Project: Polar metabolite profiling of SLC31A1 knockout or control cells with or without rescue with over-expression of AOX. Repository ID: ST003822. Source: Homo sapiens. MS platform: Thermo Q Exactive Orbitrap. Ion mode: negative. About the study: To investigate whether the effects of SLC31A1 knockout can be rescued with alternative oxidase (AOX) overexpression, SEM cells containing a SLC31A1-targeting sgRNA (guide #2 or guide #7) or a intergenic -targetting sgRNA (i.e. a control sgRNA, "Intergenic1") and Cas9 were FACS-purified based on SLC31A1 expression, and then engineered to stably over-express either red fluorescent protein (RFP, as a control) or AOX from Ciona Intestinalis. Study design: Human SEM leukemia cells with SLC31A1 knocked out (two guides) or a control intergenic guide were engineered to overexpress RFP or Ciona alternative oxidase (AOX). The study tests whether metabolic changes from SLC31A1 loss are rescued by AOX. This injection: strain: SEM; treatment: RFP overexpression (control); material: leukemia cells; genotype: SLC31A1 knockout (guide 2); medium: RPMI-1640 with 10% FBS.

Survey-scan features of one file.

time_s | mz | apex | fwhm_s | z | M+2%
485 | 316.036 | 3.4e5 | 4 | - | -
485 | 200.020 | 3.1e5 | 7 | - | -
485 | 144.002 | 2.8e5 | 6 | - | -
485 | 72.993 | 2.7e5 | 19 | - | -
485 | 222.992 | 2.5e5 | 6 | - | -
485 | 375.999 | 2.4e5 | 7 | - | -
485 | 449.075 | 2.3e5 | 6 | - | -
485 | 404.044 | 2.2e5 | 7 | - | -
485 | 497.024 | 2.1e5 | 6 | - | -
485 | 247.994 | 1.9e5 | 4 | - | -
485 | 405.029 | 1.7e5 | 3 | - | -
485 | 283.046 | 1.6e5 | 12 | - | -
485 | 381.081 | 1.6e5 | 4 | - | -
485 | 331.029 | 1.5e5 | 21 | - | -
485 | 245.078 | 1.4e5 | 10 | - | -
485 | 406.071 | 1.4e5 | 4 | - | -
485 | 361.040 | 1.3e5 | 6 | - | -
486 | 317.033 | 6.6e5 | 10 | - | -
486 | 379.033 | 2.4e5 | 9 | - | -
486 | 379.070 | 2.2e5 | 12 | - | -
486 | 322.048 | 1.4e5 | 33 | - | -
487 | 291.084 | 8.8e5 | 49 | - | -
487 | 373.079 | 8.2e5 | 23 | - | -
487 | 145.027 | 7.0e5 | 10 | - | -
487 | 288.041 | 6.1e5 | 10 | - | -
487 | 112.988 | 4.3e5 | 12 | - | -
487 | 285.025 | 3.6e5 | 16 | 1 | -
487 | 133.014 | 2.6e5 | 7 | - | -
487 | 299.022 | 2.5e5 | 7 | - | -
487 | 374.054 | 2.0e5 | 4 | - | -
487 | 356.056 | 1.9e5 | 4 | - | -
487 | 506.981 | 1.5e5 | 13 | - | -
487 | 325.079 | 1.4e5 | 3 | - | -
487 | 325.042 | 1.4e5 | 4 | - | -
487 | 298.026 | 1.3e5 | 4 | - | -
487 | 259.984 | 1.2e5 | 4 | - | -
487 | 321.065 | 1.2e5 | 6 | - | -
487 | 358.016 | 1.2e5 | 4 | - | -
487 | 274.076 | 1.1e5 | 3 | - | -
487 | 562.954 | 9.9e4 | 6 | - | -
488 | 362.054 | 3.1e5 | 13 | - | -
488 | 358.040 | 3.1e5 | 10 | - | -
488 | 403.062 | 2.4e5 | 15 | - | -
488 | 292.068 | 2.3e5 | 23 | - | -
488 | 357.031 | 1.3e5 | 4 | - | -
488 | 354.069 | 1.3e5 | 4 | - | -
488 | 301.068 | 1.2e5 | 4 | - | -
488 | 247.027 | 1.1e5 | 4 | - | -
488 | 409.044 | 1.1e5 | 10 | - | -
488 | 227.202 | 9.8e4 | 4 | - | -
488 | 247.094 | 8.7e4 | 4 | - | -
488 | 244.986 | 8.3e4 | 4 | - | -
488 | 368.073 | 8.2e4 | 4 | - | -
488 | 304.038 | 7.6e4 | 12 | - | -
489 | 320.063 | 3.2e5 | 37 | - | -
489 | 664.120 | 2.2e5 | 9 | - | -
490 | 235.046 | 7.0e5 | 13 | 1 | -
490 | 145.025 | 3.9e5 | 15 | - | -
490 | 114.020 | 2.8e5 | 27 | - | -
490 | 178.992 | 2.8e5 | 36 | - | -
490 | 333.063 | 2.6e5 | 8 | - | -
490 | 202.036 | 2.6e5 | 16 | - | -
490 | 234.062 | 2.4e5 | 12 | - | -
490 | 290.069 | 1.7e5 | 7 | - | -
490 | 319.067 | 1.6e5 | 8 | - | -
490 | 305.033 | 1.6e5 | 6 | - | -
490 | 307.033 | 1.5e5 | 12 | - | -
490 | 321.082 | 1.5e5 | 11 | - | -
490 | 407.063 | 1.3e5 | 9 | - | -
490 | 84.009 | 1.2e5 | 9 | - | -
490 | 507.984 | 1.0e5 | 4 | - | -
490 | 258.062 | 9.8e4 | 4 | - | -
490 | 273.042 | 9.6e4 | 3 | - | -
490 | 277.038 | 9.6e4 | 4 | - | -
490 | 351.057 | 9.4e4 | 4 | - | -
490 | 250.065 | 9.0e4 | 4 | - | -
490 | 437.105 | 8.8e4 | 15 | - | -
490 | 226.039 | 8.5e4 | 4 | - | -
490 | 349.998 | 8.5e4 | 4 | - | -
490 | 479.084 | 8.1e4 | 7 | - | -
490 | 273.063 | 7.8e4 | 4 | - | -
491 | 334.059 | 6.7e5 | 12 | - | -
491 | 144.995 | 4.6e5 | 12 | - | -
491 | 144.964 | 2.8e5 | 6 | - | -
491 | 246.023 | 2.3e5 | 3 | - | -
491 | 318.065 | 2.1e5 | 18 | - | -
491 | 134.046 | 1.9e5 | 9 | - | -
491 | 365.073 | 1.5e5 | 12 | - | -
491 | 276.073 | 1.4e5 | 14 | - | -
491 | 487.095 | 1.3e5 | 7 | - | -
491 | 118.030 | 1.3e5 | 10 | - | -
491 | 377.035 | 1.1e5 | 4 | - | -
491 | 433.063 | 1.1e5 | 6 | - | -
491 | 350.977 | 1.0e5 | 4 | - | -
491 | 363.075 | 9.5e4 | 3 | - | -
491 | 318.036 | 8.5e4 | 4 | - | -
491 | 326.074 | 7.4e4 | 4 | - | -
493 | 249.062 | 6.1e5 | 15 | - | -
493 | 100.040 | 5.5e5 | 33 | - | -
493 | 133.014 | 2.9e5 | 30 | - | -
493 | 253.057 | 2.8e5 | 21 | - | -
493 | 108.004 | 2.1e5 | 7 | - | -
493 | 515.089 | 1.7e5 | 9 | - | -
493 | 135.056 | 1.7e5 | 6 | - | -
493 | 239.004 | 1.6e5 | 5 | - | -
493 | 189.052 | 1.4e5 | 7 | - | -
493 | 144.002 | 1.4e5 | 7 | - | -
493 | 189.041 | 1.3e5 | 27 | - | -
493 | 350.055 | 1.3e5 | 13 | - | -
493 | 309.083 | 1.2e5 | 9 | - | -
493 | 495.080 | 1.0e5 | 16 | - | -
493 | 303.050 | 1.0e5 | 6 | - | -
493 | 290.088 | 8.9e4 | 10 | - | -
493 | 233.056 | 8.3e4 | 4 | - | -
493 | 290.100 | 8.2e4 | 4 | - | -
493 | 230.987 | 8.0e4 | 4 | - | -
493 | 284.268 | 7.2e4 | 4 | - | -
494 | 305.052 | 9.7e5 | 18 | - | -
494 | 165.020 | 3.5e5 | 18 | - | -
494 | 116.035 | 2.2e5 | 15 | - | -
494 | 137.025 | 1.9e5 | 31 | - | -
494 | 114.056 | 1.7e5 | 16 | - | -
494 | 124.988 | 1.6e5 | 7 | - | -
494 | 183.030 | 1.4e5 | 7 | - | -
494 | 417.067 | 9.1e4 | 18 | - | -
494 | 459.059 | 8.2e4 | 3 | - | -
494 | 356.056 | 7.4e4 | 4 | - | -
494 | 330.062 | 7.2e4 | 9 | - | -
495 | 334.090 | 7.9e4 | 9 | - | -
495 | 291.052 | 7.9e4 | 6 | - | -
496 | 151.004 | 9.0e5 | 15 | - | -
496 | 375.075 | 1.6e5 | 9 | - | -
496 | 123.056 | 1.3e5 | 6 | - | -
496 | 96.977 | 1.0e5 | 7 | - | -
496 | 311.052 | 9.7e4 | 8 | - | -
496 | 258.985 | 8.7e4 | 5 | - | -
496 | 350.080 | 8.0e4 | 11 | - | -
497 | 381.049 | 1.9e5 | 12 | - | -
497 | 467.085 | 1.6e5 | 13 | - | -
497 | 351.038 | 3.3e5 | 10 | - | -
497 | 134.988 | 3.1e5 | 13 | - | -
497 | 155.035 | 2.4e5 | 27 | - | -
497 | 123.009 | 2.1e5 | 31 | - | -
497 | 267.072 | 1.9e5 | 18 | - | -
497 | 96.009 | 1.4e5 | 6 | - | -
497 | 326.073 | 1.1e5 | 5 | - | -
497 | 216.052 | 1.0e5 | 6 | - | -
497 | 346.060 | 9.2e4 | 9 | - | -
497 | 366.971 | 8.9e4 | 7 | - | -
497 | 441.034 | 8.8e4 | 5 | - | -
497 | 448.079 | 8.3e4 | 5 | - | -
497 | 393.002 | 8.1e4 | 5 | - | -
497 | 465.071 | 7.4e4 | 5 | - | -
497 | 349.022 | 7.4e4 | 6 | - | -
497 | 294.055 | 7.2e4 | 5 | - | -
499 | 145.009 | 1.5e6 | 8 | - | -
499 | 213.982 | 4.4e5 | 40 | - | -
499 | 206.031 | 3.0e5 | 42 | - | -
499 | 228.000 | 2.1e5 | 8 | - | -
499 | 163.018 | 2.0e5 | 6 | - | -
499 | 161.036 | 1.3e5 | 24 | - | -
499 | 139.040 | 1.1e5 | 6 | - | -
499 | 361.041 | 9.9e4 | 13 | - | -
499 | 127.040 | 9.8e4 | 9 | - | -
499 | 333.028 | 8.6e4 | 6 | - | -
499 | 280.983 | 7.4e4 | 8 | - | -
499 | 244.046 | 7.3e4 | 3 | - | -
500 | 353.054 | 4.2e5 | 32 | 1 | -
500 | 263.089 | 1.6e5 | 12 | - | -
500 | 563.950 | 1.3e5 | 20 | - | -
500 | 237.062 | 8.6e5 | 29 | 1 | -
500 | 201.052 | 4.1e5 | 13 | - | -
500 | 125.024 | 3.8e5 | 34 | - | -
500 | 327.058 | 2.6e5 | 19 | - | -
500 | 351.075 | 2.3e5 | 9 | - | -
500 | 143.035 | 2.3e5 | 21 | - | -
500 | 229.036 | 1.7e5 | 15 | - | -
500 | 159.030 | 1.6e5 | 15 | - | -
500 | 411.097 | 1.6e5 | 24 | - | -
500 | 407.064 | 1.4e5 | 9 | - | -
500 | 321.028 | 1.2e5 | 11 | - | -
500 | 459.100 | 1.2e5 | 5 | - | -
500 | 352.070 | 1.0e5 | 12 | - | -
500 | 173.046 | 9.9e4 | 11 | - | -
500 | 607.940 | 9.1e4 | 18 | - | -
500 | 277.038 | 9.0e4 | 5 | - | -
500 | 269.030 | 8.1e4 | 15 | - | -
500 | 347.043 | 7.4e4 | 5 | - | -
502 | 144.968 | 5.5e5 | 15 | - | -
502 | 106.996 | 5.1e5 | 39 | - | -
502 | 392.092 | 3.1e5 | 16 | 1 | -
502 | 110.025 | 2.3e5 | 28 | - | -
502 | 122.991 | 1.9e5 | 11 | - | -
502 | 153.031 | 1.9e5 | 24 | - | -
502 | 142.015 | 1.7e5 | 30 | - | -
502 | 90.028 | 1.5e5 | 19 | - | -
502 | 319.031 | 1.3e5 | 6 | - | -
502 | 198.986 | 1.2e5 | 24 | - | -
502 | 593.101 | 1.2e5 | 19 | - | -
502 | 252.034 | 1.0e5 | 5 | - | -
502 | 185.987 | 1.0e5 | 12 | - | -
502 | 211.025 | 9.6e4 | 9 | - | -
502 | 230.986 | 9.4e4 | 5 | - | -
502 | 276.988 | 7.7e4 | 6 | - | -
503 | 155.001 | 1.1e6 | 52 | - | -
503 | 112.988 | 5.9e5 | 15 | - | -
503 | 172.025 | 2.8e5 | 33 | - | -
503 | 212.003 | 2.6e5 | 24 | - | -
503 | 363.094 | 2.5e5 | 15 | - | -
503 | 264.073 | 2.3e5 | 15 | - | -
503 | 233.067 | 1.9e5 | 11 | - | -
503 | 86.025 | 1.9e5 | 16 | - | -
503 | 226.018 | 1.6e5 | 10 | - | -
503 | 109.041 | 1.4e5 | 25 | - | -
503 | 215.056 | 1.4e5 | 6 | - | -
503 | 145.051 | 1.3e5 | 11 | - | -
503 | 280.029 | 1.3e5 | 16 | - | -
503 | 367.089 | 9.0e4 | 16 | - | -
503 | 317.051 | 8.8e4 | 16 | - | -
503 | 325.067 | 7.7e4 | 7 | - | -
503 | 297.047 | 7.3e4 | 10 | - | -
505 | 371.020 | 1.3e6 | 18 | 1 | 6
505 | 336.064 | 9.0e5 | 19 | - | -
505 | 231.062 | 4.6e5 | 10 | 1 | -
505 | 135.025 | 4.5e5 | 10 | - | -
505 | 463.110 | 1.5e5 | 25 | - | -
505 | 402.014 | 1.4e5 | 6 | - | -
505 | 293.069 | 1.3e5 | 7 | - | -
505 | 364.069 | 1.1e5 | 9 | - | -
505 | 384.068 | 9.4e4 | 7 | - | -
505 | 118.015 | 8.4e4 | 6 | - | -
505 | 238.979 | 8.4e4 | 4 | - | -
505 | 325.024 | 7.8e4 | 7 | - | -
505 | 426.938 | 7.5e4 | 6 | - | -
506 | 308.098 | 4.1e5 | 15 | 1 | -
506 | 158.994 | 1.8e5 | 9 | - | -
506 | 74.025 | 1.5e5 | 28 | - | -
506 | 343.034 | 1.4e5 | 11 | - | -
506 | 222.999 | 1.3e5 | 11 | - | -
506 | 185.082 | 8.6e4 | 9 | - | -
507 | 255.992 | 2.3e5 | 12 | - | -
507 | 378.067 | 8.6e4 | 13 | - | -
508 | 203.020 | 1.2e6 | 13 | - | -
508 | 168.013 | 1.1e6 | 13 | - | -
508 | 369.085 | 6.2e5 | 12 | 1 | -
508 | 353.071 | 4.7e5 | 12 | - | -
508 | 331.088 | 4.4e5 | 9 | - | -
508 | 196.055 | 2.0e5 | 13 | - | -
508 | 118.030 | 1.4e5 | 18 | - | -
508 | 115.040 | 1.3e5 | 19 | - | -
508 | 289.057 | 1.3e5 | 16 | - | -
508 | 395.047 | 1.3e5 | 4 | - | -
508 | 368.089 | 1.3e5 | 13 | - | -
508 | 221.067 | 1.1e5 | 16 | - | -
508 | 262.057 | 1.1e5 | 6 | - | -
508 | 303.466 | 1.0e5 | 18 | - | -
508 | 225.041 | 7.4e4 | 9 | - | -
508 | 451.092 | 7.4e4 | 18 | - | -
508 | 244.986 | 7.3e4 | 7 | - | -
509 | 339.118 | 9.1e4 | 15 | - | -
509 | 123.061 | 2.8e5 | 10 | - | -
509 | 187.022 | 2.0e5 | 13 | - | -
509 | 221.031 | 1.9e5 | 18 | - | -
509 | 166.015 | 1.6e5 | 7 | - | -
509 | 144.996 | 1.3e5 | 10 | - | -
509 | 199.171 | 1.2e5 | 15 | - | -
509 | 355.034 | 1.2e5 | 10 | - | -
509 | 451.023 | 8.5e4 | 10 | - | -
511 | 145.009 | 8.3e5 | 13 | - | -
511 | 112.988 | 5.7e5 | 7 | - | -
511 | 357.068 | 4.8e5 | 13 | - | -
511 | 193.008 | 3.0e5 | 33 | - | -
511 | 329.073 | 2.1e5 | 9 | - | -
511 | 191.039 | 2.1e5 | 7 | - | -
511 | 383.986 | 1.6e5 | 10 | - | -
511 | 345.068 | 1.4e5 | 14 | - | -
511 | 173.046 | 1.0e5 | 6 | - | -
511 | 381.031 | 7.5e4 | 7 | - | -
512 | 165.050 | 4.4e5 | 9 | - | -
512 | 145.022 | 3.4e5 | 10 | - | -
512 | 193.036 | 3.0e5 | 18 | - | -
512 | 207.051 | 1.7e5 | 21 | - | -
512 | 96.009 | 1.6e5 | 19 | - | -
512 | 256.237 | 1.6e5 | 10 | - | -
512 | 379.052 | 1.1e5 | 10 | - | -
512 | 130.999 | 9.0e4 | 7 | - | -
514 | 165.046 | 8.3e5 | 16 | - | -
514 | 291.072 | 7.7e5 | 28 | - | -
514 | 154.062 | 6.8e5 | 15 | - | -
514 | 439.149 | 6.1e5 | 9 | 1 | 3
514 | 419.064 | 4.5e5 | 9 | 1 | -
514 | 246.034 | 3.6e5 | 13 | - | -
514 | 165.054 | 1.7e5 | 12 | - | -
514 | 290.100 | 1.5e5 | 21 | - | -
514 | 408.060 | 1.3e5 | 19 | - | -
514 | 171.139 | 1.3e5 | 16 | - | -
514 | 153.990 | 1.2e5 | 6 | - | -
514 | 90.028 | 1.1e5 | 6 | - | -
514 | 133.041 | 1.0e5 | 6 | - | -
514 | 489.089 | 9.8e4 | 7 | - | -
514 | 395.065 | 9.0e4 | 4 | - | -
514 | 438.095 | 7.9e4 | 13 | - | -
515 | 341.079 | 4.5e5 | 12 | - | -
515 | 364.057 | 4.4e5 | 18 | - | -
515 | 381.085 | 3.0e5 | 10 | 1 | -
515 | 163.074 | 6.9e5 | 16 | - | -
515 | 383.065 | 4.4e5 | 20 | - | -
515 | 439.091 | 4.0e5 | 10 | 1 | -
515 | 165.096 | 3.1e5 | 7 | - | -
515 | 333.047 | 3.0e5 | 22 | - | -
515 | 351.093 | 2.5e5 | 21 | 1 | -
515 | 229.083 | 2.0e5 | 10 | - | -
515 | 269.014 | 2.0e5 | 15 | - | -
515 | 418.069 | 1.9e5 | 3 | - | -
515 | 338.045 | 1.7e5 | 7 | - | -
515 | 127.040 | 1.3e5 | 10 | - | -
515 | 389.053 | 1.2e5 | 4 | - | -
515 | 144.031 | 1.2e5 | 9 | - | -
515 | 248.050 | 1.1e5 | 9 | - | -
515 | 379.070 | 1.0e5 | 12 | - | -
515 | 513.119 | 9.8e4 | 9 | - | -
515 | 417.048 | 9.3e4 | 4 | - | -
515 | 469.103 | 9.3e4 | 13 | - | -
515 | 307.031 | 8.7e4 | 4 | - | -
515 | 301.057 | 8.5e4 | 7 | - | -
517 | 119.035 | 9.6e5 | 16 | - | -
517 | 257.982 | 4.5e5 | 34 | 1 | -
517 | 145.010 | 4.3e5 | 6 | - | -
517 | 242.080 | 2.1e5 | 9 | - | -
517 | 108.004 | 1.9e5 | 28 | - | -
517 | 460.078 | 1.8e5 | 13 | - | -
517 | 292.073 | 1.6e5 | 15 | - | -
517 | 309.082 | 1.3e5 | 4 | - | -
517 | 163.062 | 1.3e5 | 7 | - | -
517 | 115.076 | 1.3e5 | 10 | - | -
517 | 397.080 | 1.3e5 | 9 | - | -
517 | 422.144 | 1.2e5 | 9 | - | -
517 | 193.024 | 1.2e5 | 6 | - | -
517 | 277.145 | 1.2e5 | 4 | - | -
517 | 375.057 | 1.1e5 | 19 | - | -
517 | 513.089 | 9.9e4 | 16 | - | -
517 | 242.176 | 8.3e4 | 7 | - | -
517 | 134.025 | 8.3e4 | 6 | - | -
517 | 301.069 | 7.8e4 | 4 | - | -
518 | 71.014 | 1.1e6 | 4 | - | -
518 | 112.988 | 9.8e5 | 6 | - | -
518 | 664.120 | 6.9e5 | 10 | 1 | 9
518 | 461.075 | 6.2e5 | 15 | 1 | 4
518 | 171.007 | 5.5e5 | 10 | - | -
518 | 318.096 | 4.3e5 | 9 | 1 | -
518 | 223.046 | 3.2e5 | 13 | - | -
518 | 266.060 | 2.9e5 | 16 | - | -
518 | 148.994 | 2.4e5 | 36 | - | -
518 | 349.078 | 2.1e5 | 10 | - | -
518 | 127.999 | 2.0e5 | 33 | - | -
518 | 126.020 | 1.8e5 | 33 | - | -
518 | 197.022 | 1.7e5 | 7 | - | -
518 | 319.079 | 1.6e5 | 19 | - | -
518 | 93.035 | 1.3e5 | 25 | - | -
518 | 428.097 | 1.0e5 | 12 | - | -
518 | 251.077 | 9.1e4 | 9 | - | -
518 | 347.026 | 7.9e4 | 7 | - | -
518 | 407.064 | 7.8e4 | 9 | - | -
518 | 329.033 | 7.3e4 | 3 | - | -
519 | 369.004 | 3.7e5 | 16 | 1 | -
520 | 363.057 | 4.1e5 | 13 | - | -
520 | 91.022 | 3.3e5 | 36 | - | -
520 | 421.062 | 2.9e5 | 10 | 1 | -
520 | 92.048 | 2.1e5 | 6 | - | -
520 | 136.040 | 2.1e5 | 34 | - | -
520 | 331.556 | 1.7e5 | 7 | - | -
520 | 143.108 | 1.6e5 | 22 | - | -
520 | 232.984 | 1.0e5 | 4 | - | -
520 | 433.133 | 9.1e4 | 6 | - | -
520 | 258.062 | 8.1e4 | 4 | - | -
520 | 227.202 | 8.0e4 | 13 | - | -
520 | 343.077 | 7.5e4 | 7 | - | -
520 | 381.049 | 7.4e4 | 12 | - | -
521 | 319.048 | 9.2e5 | 6 | - | -
521 | 318.052 | 2.6e5 | 9 | - | -
521 | 256.096 | 1.7e5 | 12 | - | -
521 | 354.996 | 1.1e5 | 13 | - | -
521 | 413.095 | 7.5e4 | 13 | - | -
521 | 437.081 | 7.4e4 | 24 | - | -
521 | 348.063 | 9.7e5 | 6 | - | -
521 | 76.970 | 5.4e5 | 13 | - | -
521 | 373.078 | 3.4e5 | 19 | - | -
521 | 263.041 | 3.4e5 | 13 | 1 | -
521 | 165.020 | 3.3e5 | 18 | - | -
521 | 218.031 | 3.2e5 | 10 | - | -
521 | 363.038 | 2.4e5 | 10 | - | -
521 | 429.049 | 2.4e5 | 6 | - | -
521 | 263.002 | 2.1e5 | 9 | - | -
521 | 96.977 | 1.6e5 | 21 | - | -
521 | 371.084 | 1.5e5 | 6 | - | -
521 | 278.999 | 1.3e5 | 6 | - | -
521 | 237.125 | 1.1e5 | 19 | - | -
521 | 275.013 | 1.1e5 | 4 | - | -
521 | 389.035 | 9.7e4 | 6 | - | -
522 | 449.075 | 3.6e5 | 10 | 1 | -
